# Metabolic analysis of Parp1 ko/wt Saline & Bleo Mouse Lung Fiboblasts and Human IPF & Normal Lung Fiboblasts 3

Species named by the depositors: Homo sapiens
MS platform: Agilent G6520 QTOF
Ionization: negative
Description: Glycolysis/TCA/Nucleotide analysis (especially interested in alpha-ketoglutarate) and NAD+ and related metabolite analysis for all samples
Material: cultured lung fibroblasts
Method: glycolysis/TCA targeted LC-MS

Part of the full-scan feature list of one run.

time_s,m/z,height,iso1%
64,1007.999,1.2e3,-
64,293.173,6.9e2,-
65,199.169,8.7e2,-
66,151.050,8.9e2,-
66,469.942,7.9e2,-
67,417.071,9.0e2,-
67,152.935,8.8e2,-
67,345.088,6.3e2,-
68,258.921,1.1e3,-
69,299.001,8.4e2,-
69,174.990,8.1e2,-
69,1006.978,7.9e2,-
71,262.064,7.7e2,-
71,194.907,7.3e2,-
71,177.040,7.2e2,-
72,724.492,6.4e2,-
73,1036.066,6.3e2,-
73,232.922,6.2e2,-
74,969.010,7.7e2,-
77,723.491,7.5e2,-
78,347.008,8.9e2,-
78,271.084,7.2e2,-
80,303.231,8.0e2,-
81,152.934,8.6e2,-
81,250.036,6.0e2,-
82,274.050,1.2e3,-
82,235.182,8.0e2,-
82,232.926,6.6e2,-
82,1010.021,6.5e2,-
84,121.032,1.3e3,-
84,603.957,1.0e3,-
84,345.089,9.2e2,-
84,828.989,7.5e2,-
84,94.924,7.0e2,-
84,347.013,6.6e2,-
84,177.038,6.6e2,-
84,211.063,5.8e2,-
85,1046.011,9.8e2,-
85,469.942,7.8e2,-
86,725.519,6.0e2,-
86,330.913,5.9e2,-
89,305.016,1.2e3,-
89,684.602,9.1e2,-
89,1036.066,6.9e2,-
89,232.923,6.6e2,-
89,340.995,6.4e2,-
91,593.977,8.4e2,-
91,984.988,5.9e2,-
91,330.918,5.8e2,-
92,269.247,7.6e2,-
92,481.964,6.0e2,-
93,685.607,6.6e2,-
94,345.084,5.9e2,-
95,176.989,1.2e3,-
95,435.082,7.8e2,-
96,417.072,8.6e2,-
97,299.001,9.5e2,-
97,347.011,8.3e2,-
97,999.023,7.9e2,-
97,293.179,6.4e2,-
97,449.096,5.8e2,-
98,253.217,1.1e3,-
98,1046.000,8.1e2,-
98,225.079,7.7e2,-
99,209.068,6.0e2,-
101,265.009,7.8e2,-
101,682.589,6.3e2,-
103,671.268,1.1e3,-
103,570.465,9.4e2,-
103,199.170,8.7e2,-
103,181.007,7.1e2,-
104,695.311,1.2e3,42
104,151.050,1.1e3,-
104,587.498,9.8e2,-
104,785.975,9.3e2,-
104,116.072,6.9e2,-
105,235.180,1.5e3,-
105,897.021,7.8e2,-
105,596.525,6.4e2,-
105,205.159,5.9e2,-
106,239.157,9.8e2,-
106,357.931,9.4e2,-
106,279.230,7.2e2,-
106,858.976,6.9e2,-
108,176.045,1.6e3,-
108,177.041,8.5e2,-
109,192.956,6.5e2,-
109,339.031,6.0e2,-
110,176.984,9.2e2,-
110,345.090,7.8e2,-
111,271.085,7.2e2,-
112,274.051,1.3e3,-
112,208.934,1.2e3,-
112,210.931,1.0e3,-
112,263.089,8.9e2,-
112,177.037,7.8e2,-
112,195.810,6.5e2,-
112,276.051,6.4e2,-
112,388.127,5.9e2,-
113,197.807,8.9e2,-
113,437.101,5.9e2,-
114,152.937,9.6e2,-
115,142.019,7.3e2,-
116,487.290,8.4e2,-
116,156.990,8.3e2,-
116,1063.021,6.2e2,-
117,263.097,8.1e2,-
117,129.090,7.1e2,-
117,867.177,5.8e2,-
118,156.988,9.9e2,-
118,671.266,9.7e2,-
118,279.234,7.0e2,-
118,673.262,6.3e2,-
118,793.166,6.0e2,-
118,869.187,5.8e2,-
119,449.176,9.6e2,-
120,843.571,1.2e3,-
120,1080.008,7.8e2,-
121,984.014,1.0e3,-
121,243.177,9.5e2,-
121,300.182,8.0e2,-
121,571.469,7.5e2,-
121,828.566,6.4e2,-
121,352.855,6.4e2,-
122,253.092,1.6e3,-
122,594.507,1.2e3,-
122,675.511,1.1e3,-
122,797.549,7.8e2,-
123,818.305,9.7e2,-
123,558.462,8.9e2,47
123,551.522,8.4e2,-
123,725.529,8.3e2,-
123,571.464,7.2e2,-
123,854.585,7.2e2,-
124,449.170,1.0e3,-
124,651.513,9.5e2,-
124,600.508,9.1e2,-
124,727.550,7.8e2,-
124,475.228,6.2e2,-
124,399.308,6.2e2,-
125,653.532,1.2e3,-
125,654.551,1.2e3,-
125,697.315,9.4e2,-
125,677.523,9.3e2,-
125,678.582,8.1e2,-
125,882.024,6.0e2,-
125,118.968,5.9e2,-
126,679.527,1.4e3,-
126,701.532,1.2e3,-
126,681.569,1.1e3,-
126,769.532,9.8e2,-
126,555.349,6.5e2,-
126,625.500,6.5e2,-
126,348.275,6.3e2,-
126,92.926,6.0e2,-
127,116.974,1.0e3,-
127,445.368,8.3e2,-
127,687.547,7.4e2,-
127,823.573,6.4e2,-
127,808.564,6.0e2,-
128,838.557,1.3e3,-
128,303.230,9.4e2,-
128,582.365,8.5e2,-
128,780.543,8.3e2,-
128,582.509,6.8e2,-
128,869.180,6.7e2,-
128,733.546,6.6e2,-
128,602.343,6.6e2,-
128,655.543,6.3e2,-
129,805.581,1.2e3,-
129,776.561,1.1e3,-
129,739.536,9.3e2,-
129,777.564,9.0e2,-
129,373.294,8.5e2,-
129,135.043,8.1e2,-
129,668.571,8.1e2,-
129,725.522,8.0e2,62
129,578.336,6.4e2,-
129,388.815,6.1e2,-
129,186.973,6.1e2,-
129,747.562,5.9e2,-
130,832.602,1.3e3,38
130,544.447,1.2e3,42
130,865.578,7.8e2,-
130,558.321,7.3e2,-
130,852.588,6.6e2,-
130,219.038,6.2e2,-
130,775.581,6.0e2,-
130,475.220,5.8e2,-
131,417.319,1.2e3,-
131,389.288,9.0e2,-
131,755.988,8.3e2,-
131,839.567,8.3e2,-
131,685.591,7.8e2,65
131,738.522,7.8e2,-
131,247.042,7.7e2,-
131,299.019,7.2e2,-
131,892.601,6.9e2,-
132,830.586,1.3e3,51
132,778.561,1.2e3,58
132,415.306,8.8e2,-
132,223.176,8.4e2,-
132,780.532,7.9e2,-
132,344.171,7.3e2,-
132,616.471,6.9e2,-
132,298.048,6.8e2,-
132,387.018,6.7e2,-
132,833.596,6.1e2,73
133,789.569,1.1e3,-
133,802.567,1.1e3,55
133,699.518,1.0e3,-
133,552.329,1.0e3,-
133,568.492,7.3e2,-
133,894.617,7.2e2,-
133,736.525,6.7e2,-
134,864.573,1.4e3,-
134,871.675,8.9e2,-
134,744.553,7.3e2,-
134,740.512,7.1e2,-
134,758.566,6.5e2,-
134,812.544,6.3e2,-
135,336.325,1.6e3,-
135,589.495,1.4e3,-
135,806.577,1.3e3,38
135,537.504,1.2e3,-
135,759.565,1.1e3,-
135,305.026,9.9e2,-
135,221.154,9.9e2,-
135,445.360,9.3e2,-
135,651.512,7.7e2,-
135,269.246,7.6e2,-
135,848.612,6.5e2,-
135,831.586,6.4e2,-
135,528.288,6.2e2,-
135,357.932,6.0e2,-
135,742.522,6.0e2,-
136,312.290,9.3e2,-
136,646.612,7.7e2,-
136,824.569,7.3e2,-
136,158.126,7.0e2,-
136,386.816,5.7e2,-
137,554.340,1.6e3,-
137,704.593,1.3e3,-
137,211.092,7.6e2,-
137,675.516,7.2e2,-
137,595.512,6.9e2,-
138,143.036,1.0e3,-
138,130.085,9.8e2,-
138,193.056,7.8e2,-
139,447.192,1.3e3,-
139,437.290,8.7e2,-
139,578.331,6.4e2,-
139,698.559,5.8e2,-
140,158.124,6.3e2,-
140,131.034,6.0e2,-
141,219.174,1.4e3,-
141,101.023,1.1e3,-
141,240.160,1.0e3,-
141,199.168,7.2e2,-
141,582.505,6.5e2,-
142,218.031,1.0e3,-
142,377.087,7.5e2,-
142,112.051,7.1e2,-
143,691.970,1.6e3,34
143,284.266,1.3e3,-
143,293.052,1.0e3,-
143,125.042,7.8e2,-
143,95.013,7.6e2,-
143,815.549,6.3e2,-
144,219.040,8.3e2,-
144,167.065,7.1e2,-
145,299.011,1.0e3,-
145,215.165,8.2e2,-
145,199.164,7.3e2,-
145,347.012,6.1e2,-
146,143.033,1.1e3,-
146,387.011,8.1e2,-
146,285.099,7.1e2,-
146,266.091,6.6e2,-
147,326.110,1.3e3,-
147,125.038,1.0e3,-
147,243.179,6.5e2,-
147,130.059,6.1e2,-
148,417.318,9.9e2,-
148,469.004,6.3e2,-
148,1036.062,5.7e2,-
149,897.017,1.5e3,-
149,211.092,1.2e3,-
149,161.044,1.1e3,-
149,253.215,1.1e3,-
149,127.050,8.6e2,-
149,269.247,8.3e2,-
149,935.972,7.8e2,-
149,952.017,6.0e2,-
149,429.007,5.7e2,-
150,227.074,1.2e3,-
150,85.029,1.2e3,-
150,357.931,1.1e3,-
150,144.044,6.8e2,-
150,340.990,6.4e2,-
151,225.027,9.5e2,-
151,388.816,8.1e2,-
151,165.978,8.0e2,-
151,231.096,7.3e2,-
151,115.038,6.8e2,-
152,221.155,9.3e2,-
153,199.167,7.3e2,-
153,94.923,5.7e2,-
154,176.988,1.5e3,-
154,1007.992,1.4e3,33
154,116.972,1.4e3,-
154,449.174,1.4e3,-
154,305.247,1.3e3,-
154,305.047,1.2e3,-
154,481.963,9.0e2,-
154,487.306,6.1e2,-
154,377.081,6.0e2,-
154,167.036,5.8e2,-
154,600.506,5.8e2,-
155,680.571,1.6e3,-
155,693.970,1.6e3,-
155,796.021,1.6e3,-
155,357.929,1.3e3,-
155,884.007,1.3e3,-
155,247.040,1.2e3,-
155,603.957,1.1e3,-
155,757.978,1.1e3,-
155,235.177,8.5e2,-
155,1006.979,7.3e2,-
155,709.943,7.0e2,-
155,392.823,6.5e2,-
156,183.004,1.2e3,-
156,840.004,9.1e2,-
156,390.823,8.2e2,-
156,1005.010,7.4e2,-
156,778.539,7.2e2,-
156,645.128,6.1e2,-
156,217.163,5.8e2,-
157,656.574,1.4e3,59
157,782.540,1.1e3,47
157,593.977,1.1e3,-
157,686.605,1.0e3,-
157,754.530,8.8e2,-
157,275.137,8.4e2,-
157,781.539,8.1e2,-
157,814.526,7.9e2,-
157,1015.982,6.2e2,-
157,389.156,6.1e2,-
157,426.787,5.8e2,-
158,373.103,1.3e3,-
158,821.573,1.3e3,-
158,116.927,1.1e3,-
158,558.320,1.0e3,-
158,267.060,7.5e2,-
159,556.316,1.4e3,-
159,152.930,1.4e3,-
159,322.189,1.1e3,-
159,469.942,1.1e3,-
159,858.975,1.0e3,-
159,583.376,9.6e2,-
159,582.954,6.0e2,-
159,709.501,5.8e2,-
160,552.331,1.3e3,-
160,341.100,7.3e2,-
160,471.180,6.8e2,-
160,687.545,6.3e2,-
161,150.002,1.4e3,-
161,804.582,1.4e3,53
161,814.548,9.5e2,-
161,578.333,6.9e2,-
161,332.061,5.8e2,-
162,840.573,1.3e3,58
162,317.102,1.1e3,-
162,866.585,9.5e2,75
162,759.567,8.3e2,-
162,152.043,7.1e2,-
162,802.571,6.7e2,-
162,282.252,6.4e2,-
163,241.214,1.4e3,-
163,1046.008,1.2e3,-
163,871.687,1.1e3,49
163,242.088,9.0e2,-
163,171.101,7.3e2,-
163,1036.070,7.2e2,-
163,171.056,7.0e2,-
163,866.999,6.6e2,-
164,721.499,1.6e3,-
165,223.071,7.9e2,-
165,279.231,7.7e2,-
165,387.013,6.0e2,-
166,356.103,1.1e3,-
166,770.545,9.9e2,-
166,796.565,8.5e2,-
166,694.478,6.1e2,-
166,340.988,5.9e2,-
167,1007.997,1.4e3,-
167,303.231,1.1e3,-
167,935.959,9.4e2,-
167,712.495,8.8e2,47
167,117.030,8.5e2,-
